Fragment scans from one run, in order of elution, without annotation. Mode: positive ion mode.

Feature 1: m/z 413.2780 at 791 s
73.0507 | 168
88.0257 | 143
91.0621 | 52
116.0568 | 302
135.1172 | 51
147.0730 | 43
151.0271 | 59
151.0856 | 48
152.0805 | 47
172.1237 | 93
189.0280 | 74
241.1747 | 47
242.1761 | 133
267.0097 | 84
302.1506 | 59
326.9738 | 999
327.9745 | 280
328.9726 | 81

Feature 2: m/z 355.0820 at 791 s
73.0505 | 832
74.0544 | 45
178.9720 | 85
207.0023 | 64
222.9451 | 123
224.9333 | 50
250.9754 | 999
251.9766 | 208
252.9597 | 423
252.9821 | 61
253.9631 | 79
254.9327 | 65
254.9580 | 64
267.0074 | 879
268.0065 | 127
268.9911 | 262
269.9974 | 63
270.9789 | 36

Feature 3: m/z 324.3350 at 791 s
69.0740 | 9
84.0837 | 23
86.1004 | 476
87.1037 | 14
95.0877 | 8
112.0794 | 7
140.1100 | 10
142.1273 | 18
154.1282 | 5
156.1445 | 23
170.1624 | 17
250.9825 | 42
252.9546 | 14
266.0283 | 6
267.0223 | 15
268.0266 | 5
324.3349 | 999

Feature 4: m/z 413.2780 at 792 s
73.0495 | 217
88.0261 | 122
91.0604 | 43
116.0535 | 250
147.0795 | 60
149.0478 | 40
152.0748 | 27
162.0968 | 39
166.0415 | 33
171.0121 | 63
172.1109 | 33
210.0499 | 32
296.9315 | 46
297.9339 | 44
326.9758 | 999
327.9711 | 263
328.0636 | 31
328.9789 | 34

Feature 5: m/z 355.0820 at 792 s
73.0505 | 845
74.0496 | 74
178.9718 | 74
207.0009 | 35
222.9437 | 138
223.9454 | 39
250.9755 | 999
251.9755 | 156
252.9591 | 450
253.9484 | 65
254.9349 | 96
254.9512 | 36
256.9337 | 36
267.0068 | 808
268.0056 | 189
268.9900 | 398
270.0018 | 43
285.0150 | 55

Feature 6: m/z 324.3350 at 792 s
84.0828 | 7
85.1029 | 6
86.1005 | 497
87.1043 | 18
112.0799 | 15
140.1100 | 17
142.1259 | 31
156.1431 | 19
170.1613 | 13
248.9906 | 8
249.9979 | 7
250.9704 | 20
250.9952 | 27
251.9887 | 8
252.9584 | 22
254.9385 | 8
267.0202 | 17
324.3349 | 999

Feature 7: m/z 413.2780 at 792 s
59.9930 | 29
73.0500 | 227
74.0492 | 27
84.0850 | 22
88.0268 | 45
109.0703 | 20
116.0567 | 191
198.2216 | 34
229.1139 | 19
265.0214 | 20
268.9803 | 19
298.3410 | 22
326.9772 | 999
327.9743 | 146
328.9618 | 37
329.0418 | 25
384.9608 | 43
399.0170 | 33

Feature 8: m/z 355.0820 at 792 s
73.0506 | 796
74.0511 | 58
178.9719 | 30
207.0005 | 44
222.9434 | 127
240.9540 | 40
248.9952 | 29
250.9761 | 999
251.9761 | 174
252.9586 | 387
253.9559 | 67
254.9392 | 85
267.0074 | 812
268.0094 | 134
268.9858 | 218
269.9956 | 50
270.9694 | 30
285.0171 | 53

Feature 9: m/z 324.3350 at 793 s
86.1006 | 354
87.1038 | 24
140.1112 | 16
142.1277 | 16
156.1432 | 19
207.0239 | 20
222.9418 | 13
250.9703 | 35
250.9935 | 39
252.9469 | 18
252.9842 | 14
265.0210 | 13
266.0301 | 13
267.0023 | 36
267.0246 | 50
268.9861 | 13
283.0623 | 20
324.3352 | 999

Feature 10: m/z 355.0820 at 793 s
73.0508 | 710
74.0524 | 34
178.9740 | 48
207.0083 | 40
222.9452 | 116
224.9263 | 29
240.9612 | 30
250.9760 | 999
251.9746 | 144
252.9586 | 390
253.9548 | 82
254.9308 | 29
267.0071 | 757
268.0075 | 193
268.9957 | 336
269.9882 | 73
270.9790 | 38
285.0164 | 53

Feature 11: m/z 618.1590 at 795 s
617.1533 | 999
617.2207 | 5
617.4650 | 6
618.1537 | 657

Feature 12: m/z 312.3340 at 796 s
71.0897 | 5
72.0476 | 53
85.1056 | 8
95.0892 | 6
100.0795 | 26
102.0956 | 52
114.0973 | 6
116.1117 | 125
130.1275 | 35
144.1447 | 11
312.3345 | 999

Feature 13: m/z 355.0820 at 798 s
73.0508 | 703
99.0673 | 39
178.9726 | 53
207.0027 | 44
222.9438 | 131
223.9454 | 51
250.9764 | 999
251.9776 | 208
252.9631 | 473
253.9512 | 61
254.9326 | 72
267.0069 | 708
268.0101 | 195
268.9927 | 241
269.9889 | 54
270.9703 | 60
312.3365 | 47
313.3368 | 330

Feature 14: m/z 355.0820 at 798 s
73.0502 | 979
74.0511 | 86
116.0558 | 61
178.9730 | 105
222.9437 | 127
225.0171 | 65
250.9763 | 999
251.9752 | 276
252.9553 | 420
253.9506 | 143
254.9325 | 107
256.9200 | 49
267.0064 | 802
268.0100 | 294
268.9888 | 325
312.3261 | 53
313.3394 | 315
314.3298 | 87

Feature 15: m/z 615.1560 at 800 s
269.0038 | 9
270.0027 | 6
615.1511 | 999

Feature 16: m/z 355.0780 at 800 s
73.0505 | 657
74.0530 | 52
85.0489 | 44
88.0263 | 40
222.9466 | 105
225.9176 | 54
240.9482 | 48
250.9736 | 999
251.9784 | 89
252.9502 | 146
252.9673 | 112
253.9631 | 54
254.9274 | 51
267.0097 | 515
268.9899 | 215
312.3301 | 51
313.3379 | 166
339.0549 | 51

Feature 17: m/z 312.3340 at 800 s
71.0878 | 9
72.0479 | 41
87.0713 | 11
88.0780 | 34
95.0918 | 7
100.0811 | 23
102.0966 | 53
103.0995 | 8
106.0932 | 6
114.0943 | 13
116.1097 | 105
117.1140 | 9
130.1254 | 36
144.1445 | 12
185.1062 | 12
198.1808 | 9
253.9554 | 19
312.3336 | 999

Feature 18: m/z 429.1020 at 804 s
73.0507 | 344
103.0634 | 94
147.0722 | 576
148.0700 | 97
149.0497 | 129
151.0505 | 146
191.0092 | 113
207.0396 | 277
212.2436 | 149
230.2571 | 999
324.9968 | 198
326.9785 | 106
334.0135 | 95
376.0728 | 154
399.1335 | 103
401.1390 | 172
415.1583 | 697
416.1684 | 293

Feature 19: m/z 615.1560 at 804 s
221.0907 | 5
266.9979 | 9
269.0053 | 6
283.0532 | 9
615.1541 | 999

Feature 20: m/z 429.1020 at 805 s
73.0519 | 344
79.0527 | 200
95.0875 | 203
147.0704 | 928
148.0712 | 210
149.0485 | 200
207.0331 | 86
212.2386 | 355
213.2472 | 86
230.2549 | 999
231.2604 | 177
292.9814 | 149
324.9975 | 300
326.9764 | 276
401.1245 | 149
415.1440 | 224
415.1686 | 828
416.1599 | 441

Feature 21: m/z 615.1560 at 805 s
149.0615 | 7
222.0971 | 7
223.0915 | 7
267.0228 | 6
269.0028 | 16
271.0005 | 10
283.0590 | 11
404.9759 | 6
459.1674 | 5
615.1550 | 999

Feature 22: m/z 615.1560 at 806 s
221.0921 | 8
268.0024 | 11
270.0071 | 5
283.0506 | 6
402.9955 | 5
408.8463 | 5
615.1548 | 999

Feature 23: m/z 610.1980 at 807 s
73.0505 | 287
147.0703 | 345
149.0494 | 189
221.0915 | 516
222.0932 | 71
223.0863 | 68
265.0270 | 85
267.0074 | 999
268.0097 | 166
268.9897 | 354
281.0584 | 649
282.0570 | 103
285.0157 | 66
326.9730 | 114
355.0782 | 379
356.0810 | 102
400.9951 | 258
401.9948 | 76

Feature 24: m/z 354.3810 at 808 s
73.0514 | 30
74.0643 | 32
88.0803 | 189
95.0924 | 23
97.0523 | 24
100.0798 | 23
102.0952 | 139
116.1108 | 52
166.9902 | 39
186.1916 | 739
187.1913 | 64
188.1968 | 21
251.9756 | 16
252.9579 | 34
256.2692 | 23
267.0052 | 32
277.8531 | 17
354.3815 | 999

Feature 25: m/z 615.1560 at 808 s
73.0498 | 6
135.1248 | 9
149.0436 | 8
209.0162 | 6
267.0144 | 9
268.9900 | 5
269.0158 | 6
270.9876 | 14
283.0554 | 7
285.0187 | 5
297.0667 | 6
362.9555 | 9
404.9875 | 10
615.1554 | 999

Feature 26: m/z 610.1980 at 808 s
73.0509 | 230
147.0702 | 356
149.0505 | 217
207.0375 | 77
221.0917 | 566
222.0928 | 114
267.0066 | 999
268.0068 | 212
268.9907 | 335
281.0598 | 654
282.0565 | 138
283.0528 | 78
285.0150 | 71
326.9755 | 130
355.0779 | 317
356.0760 | 97
400.9944 | 231
401.9950 | 75

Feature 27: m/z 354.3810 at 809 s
73.0507 | 27
88.0798 | 171
93.0757 | 21
102.0954 | 136
116.1119 | 48
186.1906 | 893
187.1103 | 31
187.1911 | 121
199.9709 | 32
238.9374 | 27
242.2510 | 49
250.9717 | 41
252.9540 | 36
266.9876 | 26
267.0179 | 21
268.9940 | 34
271.2965 | 25
354.3820 | 999

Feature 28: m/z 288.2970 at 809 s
57.0722 | 74
70.0686 | 301
71.0879 | 139
88.0803 | 999
89.0815 | 55
102.0999 | 48
106.0907 | 728
107.0882 | 49
133.0551 | 37
178.9726 | 50
205.1041 | 58
206.0009 | 73
248.9937 | 122
249.9983 | 62
250.9769 | 101
252.9472 | 34
270.2836 | 110
288.2959 | 452

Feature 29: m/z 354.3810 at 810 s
61.0107 | 39
73.0491 | 80
85.1034 | 44
88.0807 | 307
94.0755 | 28
97.0531 | 31
102.0934 | 143
105.0745 | 33
116.1112 | 43
118.0897 | 35
130.1261 | 44
186.1908 | 999
187.1926 | 140
251.9756 | 59
256.2682 | 46
267.0109 | 31
312.3505 | 33
354.3809 | 972

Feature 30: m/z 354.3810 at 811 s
73.0536 | 156
85.0526 | 91
87.0492 | 56
88.0791 | 290
93.0699 | 58
95.0888 | 90
99.0691 | 67
102.0973 | 151
116.1099 | 113
142.0672 | 77
143.0807 | 112
149.1378 | 67
165.0862 | 66
186.1911 | 771
187.1966 | 143
250.9724 | 159
267.0009 | 108
354.3817 | 999

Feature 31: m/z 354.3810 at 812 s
73.0501 | 301
74.0464 | 99
74.0634 | 189
81.0746 | 165
85.0515 | 99
85.1096 | 121
88.0798 | 270
95.0883 | 108
102.0977 | 320
102.1098 | 145
119.0872 | 105
142.0638 | 156
186.1915 | 745
252.9516 | 116
256.2522 | 130
258.1815 | 110
270.2816 | 180
354.3819 | 999

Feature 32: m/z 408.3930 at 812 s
71.0879 | 44
72.0482 | 28
86.0645 | 46
114.0581 | 65
196.2124 | 42
212.2072 | 253
212.2457 | 275
213.2117 | 26
213.2468 | 32
230.2572 | 101
240.2388 | 999
241.2431 | 182
254.2554 | 173
255.2607 | 38
256.2318 | 45
380.3990 | 614
381.4009 | 167
408.3947 | 90

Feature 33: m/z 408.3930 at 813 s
72.0476 | 35
81.0740 | 44
86.0660 | 53
95.0893 | 36
100.0433 | 17
114.0573 | 33
212.2067 | 186
212.2433 | 219
213.2409 | 47
230.2557 | 107
240.2395 | 999
241.2430 | 155
242.2496 | 16
254.2553 | 125
255.2618 | 27
380.3981 | 436
381.4040 | 194
408.3952 | 78

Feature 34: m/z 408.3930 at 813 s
72.0491 | 54
86.0647 | 37
95.0910 | 42
114.0608 | 24
212.2069 | 226
212.2434 | 182
213.2475 | 35
223.1773 | 20
224.2430 | 18
230.2567 | 107
240.2391 | 999
241.2423 | 92
254.2540 | 121
268.2779 | 18
380.3982 | 485
381.3997 | 90
381.4248 | 29
408.3943 | 63

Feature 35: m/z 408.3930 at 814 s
72.0490 | 58
85.1023 | 28
86.0638 | 34
114.0606 | 47
212.2081 | 209
212.2451 | 176
213.2122 | 35
213.2478 | 41
230.2573 | 59
240.2383 | 999
241.2439 | 158
254.2510 | 134
256.2337 | 22
296.2614 | 46
365.1763 | 27
380.3974 | 464
381.3985 | 92
408.3959 | 76

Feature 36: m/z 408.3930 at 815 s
72.0459 | 45
85.1042 | 42
114.0582 | 42
145.1095 | 42
212.2065 | 228
212.2444 | 304
213.2115 | 57
230.2565 | 80
240.2410 | 999
241.2405 | 127
242.2447 | 60
254.2526 | 189
268.2348 | 52
310.2767 | 63
374.2214 | 46
380.3957 | 653
381.4046 | 89
408.3897 | 68

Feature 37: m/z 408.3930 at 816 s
86.0617 | 80
91.0563 | 121
98.0116 | 55
98.0611 | 56
140.0743 | 61
143.9755 | 64
209.9985 | 53
212.2072 | 349
212.2440 | 192
213.2555 | 87
230.2527 | 133
240.2396 | 999
241.2436 | 76
254.2572 | 227
264.0893 | 157
296.2653 | 84
380.3977 | 771
381.4121 | 107

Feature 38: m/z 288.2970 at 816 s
70.0679 | 398
85.1059 | 70
88.0788 | 999
89.0837 | 37
98.9948 | 48
102.0949 | 158
105.0733 | 73
106.0904 | 680
117.0701 | 37
143.0818 | 73
186.1958 | 41
203.0064 | 56
205.0222 | 63
213.0505 | 37
250.9703 | 43
270.3099 | 59
271.2946 | 85
288.2962 | 459

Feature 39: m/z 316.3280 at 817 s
70.0698 | 498
81.0730 | 96
85.1073 | 40
88.0780 | 999
93.0756 | 42
95.0918 | 90
96.0976 | 64
102.0929 | 85
103.0518 | 54
105.0742 | 97
106.0914 | 466
213.1259 | 47
216.0913 | 52
255.2748 | 68
298.3051 | 110
298.3310 | 116
299.3386 | 73
316.3315 | 783

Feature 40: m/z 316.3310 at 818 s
70.0671 | 218
81.0770 | 59
85.1049 | 155
88.0804 | 999
89.0808 | 91
102.0923 | 105
106.0907 | 485
159.1203 | 51
198.1240 | 51
236.1125 | 58
272.3027 | 106
282.3301 | 49
298.3130 | 63
298.3309 | 49
299.3416 | 96
305.1363 | 58
306.7331 | 51
316.3316 | 357

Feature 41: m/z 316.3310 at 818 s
70.0676 | 283
70.0752 | 75
88.0813 | 999
95.0735 | 201
102.0908 | 90
106.0912 | 835
110.0646 | 62
120.0639 | 217
136.0519 | 86
137.1057 | 60
139.0471 | 65
141.0149 | 76
164.9030 | 113
215.1211 | 162
256.1330 | 72
298.3159 | 125
300.2321 | 60
316.3325 | 472

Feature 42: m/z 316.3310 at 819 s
70.0683 | 146
87.9825 | 57
88.0808 | 999
106.0901 | 533
119.0917 | 39
123.0244 | 49
134.9340 | 39
135.0658 | 39
141.9879 | 61
147.1117 | 54
156.0983 | 43
164.9080 | 40
211.1350 | 66
214.1162 | 49
254.2946 | 39
275.0503 | 39
298.3292 | 93
316.3297 | 370

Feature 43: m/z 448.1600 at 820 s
141.9826 | 495
165.9824 | 130
183.9968 | 170
224.9681 | 165
235.0056 | 92
248.9678 | 138
266.9785 | 506
291.0016 | 108
305.9905 | 102
306.9999 | 305
320.0078 | 147
364.1125 | 108
388.1034 | 179
390.0928 | 94
406.1204 | 999
406.1582 | 249
407.1225 | 148
408.1127 | 88

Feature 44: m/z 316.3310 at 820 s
70.0694 | 294
71.0877 | 43
85.1066 | 43
88.0793 | 999
91.0584 | 199
95.0920 | 45
102.0964 | 63
106.0914 | 509
111.1226 | 45
131.0873 | 52
141.9830 | 51
145.0996 | 52
219.0887 | 43
266.1128 | 204
297.3162 | 52
298.3159 | 63
298.3322 | 54
316.3272 | 661

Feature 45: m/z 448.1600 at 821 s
141.9831 | 198
165.9836 | 86
183.9949 | 73
223.0093 | 52
224.9660 | 99
248.9683 | 86
264.9826 | 47
266.9784 | 234
305.9940 | 62
306.9981 | 115
320.0032 | 103
364.1073 | 46
388.1045 | 58
390.0852 | 72
406.1215 | 534
407.1214 | 90
408.1101 | 47
448.1664 | 999

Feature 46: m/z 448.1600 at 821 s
141.9827 | 267
165.9862 | 73
183.9946 | 83
224.9658 | 128
248.9669 | 61
266.9786 | 213
268.9745 | 52
291.9760 | 55
292.9808 | 77
305.9883 | 62
306.9978 | 179
320.0061 | 70
364.1010 | 87
388.1068 | 106
390.0894 | 104
406.1208 | 999
407.1188 | 152
408.1129 | 92

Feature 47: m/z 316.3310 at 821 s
57.0745 | 47
60.0476 | 45
70.0602 | 90
70.0693 | 55
71.0757 | 65
88.0801 | 999
100.0771 | 53
102.0964 | 147
106.0910 | 738
118.9144 | 82
159.9975 | 47
226.8970 | 49
240.2790 | 53
243.0682 | 57
272.3120 | 47
280.1457 | 59
298.3260 | 167
316.3272 | 567

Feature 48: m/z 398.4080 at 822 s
67.0576 | 22
81.0724 | 35
85.1058 | 20
93.0726 | 30
95.0895 | 39
105.0774 | 27
109.1040 | 34
133.1014 | 25
147.1227 | 59
161.1409 | 23
212.2078 | 26
212.2421 | 357
213.1931 | 116
213.2473 | 61
228.2302 | 21
230.2547 | 999
231.2597 | 105
380.3984 | 50

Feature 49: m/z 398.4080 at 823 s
81.0749 | 39
93.0728 | 29
95.0888 | 86
105.0744 | 48
107.0927 | 51
109.1064 | 16
133.1059 | 23
135.1212 | 40
147.1217 | 17
212.2056 | 32
212.2437 | 304
213.1875 | 80
213.2457 | 40
214.1855 | 17
215.1840 | 24
230.2540 | 999
231.2564 | 179
380.3950 | 46

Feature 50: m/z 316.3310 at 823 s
70.0700 | 321
71.0711 | 92
85.1042 | 50
88.0793 | 999
102.0928 | 65
106.0913 | 358
107.0918 | 83
117.0604 | 88
119.0858 | 68
146.0971 | 70
173.1329 | 50
189.0777 | 55
272.2984 | 48
289.1302 | 50
298.3208 | 194
299.3142 | 57
299.3346 | 50
316.3338 | 162

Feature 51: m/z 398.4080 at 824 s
79.0557 | 17
85.1046 | 15
91.0558 | 20
95.0899 | 69
105.0767 | 14
107.0856 | 14
109.1045 | 31
121.1065 | 42
133.1039 | 21
147.1235 | 36
161.1378 | 20
163.1531 | 19
212.2451 | 211
213.1924 | 122
213.2446 | 62
230.2550 | 999
231.2588 | 127
380.3960 | 45

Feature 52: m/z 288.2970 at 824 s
70.0696 | 220
88.0791 | 999
89.0842 | 84
102.0886 | 64
102.1021 | 122
106.0911 | 620
106.1122 | 53
107.0858 | 54
145.0125 | 57
150.0711 | 130
190.1302 | 55
196.9855 | 34
245.1414 | 34
248.8524 | 37
248.9952 | 60
250.9833 | 38
270.2869 | 213
271.2859 | 36

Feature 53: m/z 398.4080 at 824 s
67.0606 | 34
79.0583 | 27
81.0745 | 57
85.1045 | 20
95.0911 | 121
105.0735 | 82
107.0894 | 31
109.0992 | 40
109.1064 | 19
119.0877 | 84
135.1218 | 33
147.1249 | 53
161.1412 | 50
212.2451 | 264
213.1880 | 123
213.2455 | 50
230.2550 | 999
231.2578 | 119

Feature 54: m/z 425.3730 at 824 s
76.0400 | 30
79.0571 | 39
80.0596 | 41
91.0575 | 43
121.0689 | 49
133.0569 | 142
149.0466 | 27
161.1038 | 27
165.0914 | 66
172.1243 | 35
177.0886 | 44
187.0699 | 48
187.1156 | 82
212.2557 | 46
305.9677 | 27
342.8592 | 32
392.0900 | 36
425.3703 | 999

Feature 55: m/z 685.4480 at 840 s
321.2044 | 8
685.4501 | 999

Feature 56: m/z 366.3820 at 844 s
74.0649 | 18
81.0754 | 14
88.0794 | 160
93.0714 | 26
95.0879 | 20
97.1060 | 14
100.0776 | 27
102.0964 | 123
111.1186 | 14
116.1082 | 30
130.1261 | 15
166.9870 | 31
199.9771 | 18
206.9961 | 17
284.3022 | 999
285.3081 | 133
324.3315 | 13
366.3800 | 26

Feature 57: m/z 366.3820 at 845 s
71.0896 | 22
74.0620 | 24
83.0888 | 25
88.0796 | 140
102.0960 | 105
116.1127 | 36
117.1114 | 15
158.1588 | 29
165.9862 | 31
166.9897 | 21
199.9697 | 19
200.2083 | 86
214.9413 | 20
243.2635 | 16
284.3028 | 999
285.3056 | 218
286.3121 | 35
324.3289 | 16

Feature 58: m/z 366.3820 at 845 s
83.0890 | 61
88.0797 | 185
89.0755 | 23
102.0924 | 111
102.1010 | 24
111.0839 | 20
116.1108 | 51
130.1659 | 35
144.1433 | 38
165.9842 | 45
166.9922 | 54
200.2068 | 304
201.2066 | 40
256.2656 | 26
284.3026 | 999
285.3064 | 166
324.3311 | 54
366.3785 | 30

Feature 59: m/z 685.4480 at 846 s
149.0958 | 35
151.1218 | 43
236.2398 | 26
239.2726 | 24
250.2594 | 134
251.2650 | 86
264.2766 | 42
268.2718 | 48
306.1864 | 88
318.0268 | 29
343.2283 | 26
485.2923 | 25
489.6595 | 27
551.2922 | 66
565.5298 | 35
638.4536 | 33
647.4671 | 26
685.4549 | 999

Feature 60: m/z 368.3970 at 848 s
71.0899 | 34
83.0849 | 48
85.1039 | 29
88.0800 | 221
102.0938 | 221
116.1143 | 31
156.1812 | 42
165.9824 | 83
166.9899 | 83
200.2067 | 999
201.2085 | 152
270.2853 | 32
285.3031 | 83
286.3127 | 30
324.3342 | 66
326.9740 | 39
339.1685 | 36
368.3991 | 975

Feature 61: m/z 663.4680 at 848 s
124.0919 | 39
251.0538 | 17
307.1151 | 28
327.0870 | 326
328.0853 | 69
383.1496 | 471
384.1519 | 96
439.2142 | 708
440.2163 | 155
495.2779 | 999
496.2843 | 304
497.2825 | 25
497.4898 | 18
551.3346 | 84
551.3640 | 18
552.3493 | 40
553.3416 | 19
663.4702 | 50

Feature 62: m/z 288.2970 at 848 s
54.0384 | 24
70.0687 | 518
79.0578 | 46
82.0600 | 25
88.0802 | 999
106.0898 | 575
106.1117 | 30
125.0924 | 60
148.0799 | 49
150.0878 | 26
162.1322 | 72
195.0035 | 46
226.2599 | 25
247.0921 | 25
248.9975 | 33
270.2885 | 94
270.3127 | 31
288.2966 | 249

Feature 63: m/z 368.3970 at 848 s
73.0506 | 86
74.0612 | 64
77.0459 | 51
88.0800 | 338
91.0575 | 49
95.0924 | 224
97.1059 | 58
102.0955 | 174
130.1264 | 47
143.0939 | 74
166.9907 | 102
200.2074 | 999
201.2069 | 172
256.2671 | 77
285.3078 | 92
324.3374 | 148
327.9824 | 59
328.9820 | 46

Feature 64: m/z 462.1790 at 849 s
98.0087 | 19
122.0092 | 17
141.9829 | 104
165.9828 | 29
183.9955 | 38
223.0084 | 16
224.9662 | 53
235.0124 | 23
248.9670 | 40
266.9795 | 113
267.9830 | 19
268.9827 | 18
291.0021 | 16
306.9961 | 83
320.0074 | 75
420.1690 | 105
444.1689 | 27
462.1821 | 999

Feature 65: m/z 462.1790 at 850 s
141.9836 | 90
165.9808 | 23
182.9841 | 19
183.9969 | 58
223.0095 | 16
224.9651 | 63
235.0045 | 22
248.9669 | 52
264.9948 | 21
266.9795 | 97
267.9851 | 18
304.0051 | 13
307.0016 | 46
320.0044 | 55
334.0141 | 16
420.1719 | 104
421.1906 | 23
462.1811 | 999

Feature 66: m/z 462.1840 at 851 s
98.0115 | 18
141.9830 | 105
165.9821 | 23
183.9928 | 70
223.0071 | 23
224.9698 | 42
235.0128 | 18
248.9692 | 38
250.9689 | 20
266.9808 | 102
268.9710 | 21
306.9968 | 63
320.0056 | 70
321.0083 | 22
420.1673 | 113
421.1666 | 25
444.1679 | 43
462.1815 | 999

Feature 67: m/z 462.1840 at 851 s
98.0136 | 22
141.9840 | 74
165.9760 | 44
169.9760 | 23
183.9926 | 60
185.0013 | 39
208.0145 | 38
223.0098 | 39
224.9676 | 97
235.0064 | 28
248.9635 | 33
266.9794 | 166
306.9892 | 66
307.0038 | 33
307.0171 | 24
320.0054 | 44
420.1700 | 123
462.1794 | 999

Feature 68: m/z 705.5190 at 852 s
85.1061 | 28
99.0924 | 26
118.0825 | 16
251.0537 | 22
317.2107 | 15
327.0883 | 999
328.0893 | 235
383.1508 | 33
421.2567 | 17
439.2134 | 49
440.2164 | 57
453.2313 | 527
454.2339 | 152
495.2755 | 157
496.2809 | 29
551.3350 | 61
579.3760 | 378
580.3792 | 107

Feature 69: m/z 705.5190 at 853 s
211.1259 | 26
272.2978 | 30
327.0864 | 999
328.0871 | 86
383.1472 | 31
439.2140 | 84
440.2057 | 32
453.2309 | 407
454.2276 | 76
495.2788 | 120
551.3326 | 13
552.3389 | 19
579.3727 | 310
580.3724 | 75
581.3624 | 21
607.3840 | 16
622.4172 | 18
705.5153 | 167

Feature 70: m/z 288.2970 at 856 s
70.0688 | 717
71.0869 | 57
85.1001 | 84
86.0564 | 85
88.0803 | 999
106.0901 | 917
124.0922 | 90
132.9853 | 70
160.1192 | 138
178.9632 | 81
179.0070 | 70
205.0106 | 119
205.0310 | 93
248.9950 | 206
249.8503 | 73
250.9756 | 79
270.2869 | 176
288.2979 | 716

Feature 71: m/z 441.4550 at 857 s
73.0512 | 11
147.0719 | 12
212.2445 | 120
213.2494 | 19
230.2552 | 999
231.2586 | 122
324.9986 | 22

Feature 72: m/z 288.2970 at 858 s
70.0688 | 869
88.0801 | 996
102.0958 | 472
106.0905 | 999
107.0903 | 76
178.9713 | 80
192.9887 | 123
194.9652 | 71
203.0060 | 125
205.0206 | 135
244.2758 | 80
248.9939 | 206
249.9944 | 212
254.9264 | 75
271.2928 | 76
272.9400 | 78
274.1732 | 88
288.3007 | 418

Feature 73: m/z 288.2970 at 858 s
70.0691 | 312
71.0897 | 63
85.1058 | 118
88.0790 | 999
106.0912 | 814
121.0803 | 76
145.0177 | 44
176.9806 | 47
203.0114 | 111
205.0098 | 163
206.0238 | 65
248.9980 | 178
252.9565 | 82
267.0052 | 73
268.9978 | 44
270.2747 | 55
270.2957 | 114
271.2869 | 85

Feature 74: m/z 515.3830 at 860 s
91.0588 | 14
147.0673 | 31
189.0329 | 9
221.0870 | 5
229.1279 | 17
265.0328 | 5
265.0702 | 12
281.0594 | 32
287.1701 | 188
288.1740 | 49
288.2339 | 6
326.9765 | 11
515.3833 | 999
